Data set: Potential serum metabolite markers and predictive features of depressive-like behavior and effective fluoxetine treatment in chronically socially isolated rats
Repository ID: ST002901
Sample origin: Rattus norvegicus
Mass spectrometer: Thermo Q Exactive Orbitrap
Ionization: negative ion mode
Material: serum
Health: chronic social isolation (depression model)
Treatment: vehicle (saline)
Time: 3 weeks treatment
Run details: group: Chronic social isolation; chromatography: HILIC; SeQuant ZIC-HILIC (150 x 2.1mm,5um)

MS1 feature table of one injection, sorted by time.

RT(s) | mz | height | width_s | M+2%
442 | 483.1513 | 1.4e4 | 13 | -
445 | 132.8691 | 4.7e5 | 50 | -
445 | 134.8664 | 2.9e5 | 66 | -
445 | 119.0362 | 2.8e5 | 23 | -
445 | 197.8085 | 2.8e5 | 17 | -
445 | 195.8114 | 2.1e5 | 17 | -
445 | 187.0426 | 1.9e5 | 30 | -
445 | 155.8752 | 1.7e5 | 23 | -
445 | 136.8644 | 1.1e5 | 66 | -
445 | 199.8056 | 1.1e5 | 20 | -
445 | 83.0254 | 9.2e4 | 63 | -
445 | 215.0334 | 8.2e4 | 26 | -
445 | 144.0313 | 7.9e4 | 36 | -
445 | 186.0463 | 5.1e4 | 30 | -
445 | 150.9989 | 4.4e4 | 40 | -
445 | 185.0132 | 4.2e4 | 13 | -
445 | 164.8370 | 3.7e4 | 20 | -
445 | 115.0221 | 3.5e4 | 33 | -
445 | 257.8193 | 3.2e4 | 13 | -
445 | 79.9565 | 2.9e4 | 13 | -
445 | 217.0301 | 2.5e4 | 23 | -
445 | 200.9869 | 2.3e4 | 13 | -
445 | 248.9219 | 2.2e4 | 20 | -
445 | 256.0594 | 1.9e4 | 23 | -
445 | 159.8704 | 1.8e4 | 27 | -
445 | 305.0683 | 1.7e4 | 17 | -
445 | 141.8691 | 1.7e4 | 17 | -
445 | 351.0562 | 1.4e4 | 17 | -
445 | 153.0315 | 1.2e4 | 33 | -
445 | 212.0418 | 1.1e4 | 20 | -
445 | 231.0320 | 9.7e3 | 20 | -
448 | 92.0351 | 5.0e5 | 17 | -
448 | 205.9971 | 3.5e5 | 13 | -
448 | 86.0002 | 3.1e5 | 50 | -
448 | 129.0570 | 2.9e5 | 47 | -
448 | 116.9085 | 2.7e5 | 40 | -
448 | 145.0153 | 1.8e5 | 13 | -
448 | 624.2617 | 1.5e5 | 13 | -
448 | 178.8813 | 1.4e5 | 13 | -
448 | 71.0139 | 1.3e5 | 43 | -
448 | 430.0271 | 1.3e5 | 13 | -
448 | 89.0479 | 9.3e4 | 30 | -
448 | 157.8731 | 9.0e4 | 23 | -
448 | 127.0889 | 8.6e4 | 17 | -
448 | 120.9025 | 8.3e4 | 37 | -
448 | 808.5139 | 6.9e4 | 20 | -
448 | 287.6114 | 5.8e4 | 13 | -
448 | 129.0206 | 5.8e4 | 40 | -
448 | 93.0101 | 5.4e4 | 67 | -
448 | 138.0320 | 5.0e4 | 13 | -
448 | 163.9092 | 4.4e4 | 27 | -
448 | 162.8949 | 4.1e4 | 30 | -
448 | 374.0762 | 4.1e4 | 10 | -
448 | 157.0124 | 3.9e4 | 30 | -
448 | 269.0877 | 3.1e4 | 26 | -
448 | 222.0811 | 3.0e4 | 13 | -
448 | 144.0677 | 2.8e4 | 37 | -
448 | 91.0035 | 2.8e4 | 73 | -
448 | 124.0085 | 2.7e4 | 10 | -
448 | 94.0055 | 2.5e4 | 20 | -
448 | 330.0286 | 2.5e4 | 13 | -
448 | 192.9295 | 2.4e4 | 17 | -
448 | 127.0162 | 2.4e4 | 37 | -
448 | 84.9912 | 2.4e4 | 37 | -
448 | 118.0061 | 2.3e4 | 57 | -
448 | 90.0196 | 1.9e4 | 132 | -
448 | 189.9323 | 1.7e4 | 30 | -
448 | 164.8919 | 1.6e4 | 26 | -
448 | 110.0010 | 1.6e4 | 40 | -
452 | 178.8161 | 2.3e5 | 13 | -
452 | 199.9974 | 1.7e5 | 17 | -
452 | 288.6193 | 9.6e4 | 20 | -
452 | 418.0274 | 7.7e4 | 13 | -
452 | 481.2353 | 4.8e4 | 17 | -
452 | 188.0936 | 3.7e4 | 13 | -
452 | 215.0026 | 2.6e4 | 20 | -
452 | 485.2672 | 2.4e4 | 13 | -
452 | 483.2514 | 2.1e4 | 13 | -
452 | 166.9989 | 1.5e4 | 13 | -
452 | 193.0360 | 1.2e4 | 30 | -
452 | 113.9902 | 1.2e4 | 30 | -
455 | 250.7389 | 4.6e5 | 20 | -
455 | 206.9769 | 4.3e5 | 17 | -
455 | 166.0010 | 4.3e5 | 17 | -
455 | 252.7366 | 3.5e5 | 20 | -
455 | 287.7051 | 2.8e5 | 10 | -
455 | 333.0073 | 2.3e5 | 13 | -
455 | 248.7410 | 2.3e5 | 20 | -
455 | 252.0429 | 2.2e5 | 17 | -
455 | 435.2523 | 1.2e5 | 16 | -
455 | 89.0020 | 9.1e4 | 20 | -
455 | 786.5294 | 7.9e4 | 16 | -
455 | 201.8225 | 7.2e4 | 30 | -
455 | 788.5446 | 6.3e4 | 13 | -
455 | 194.9975 | 5.5e4 | 23 | -
455 | 434.9461 | 5.5e4 | 10 | -
455 | 199.8244 | 4.9e4 | 27 | -
455 | 354.1193 | 3.4e4 | 17 | -
455 | 204.0518 | 2.9e4 | 23 | -
458 | 196.0291 | 5.0e5 | 13 | -
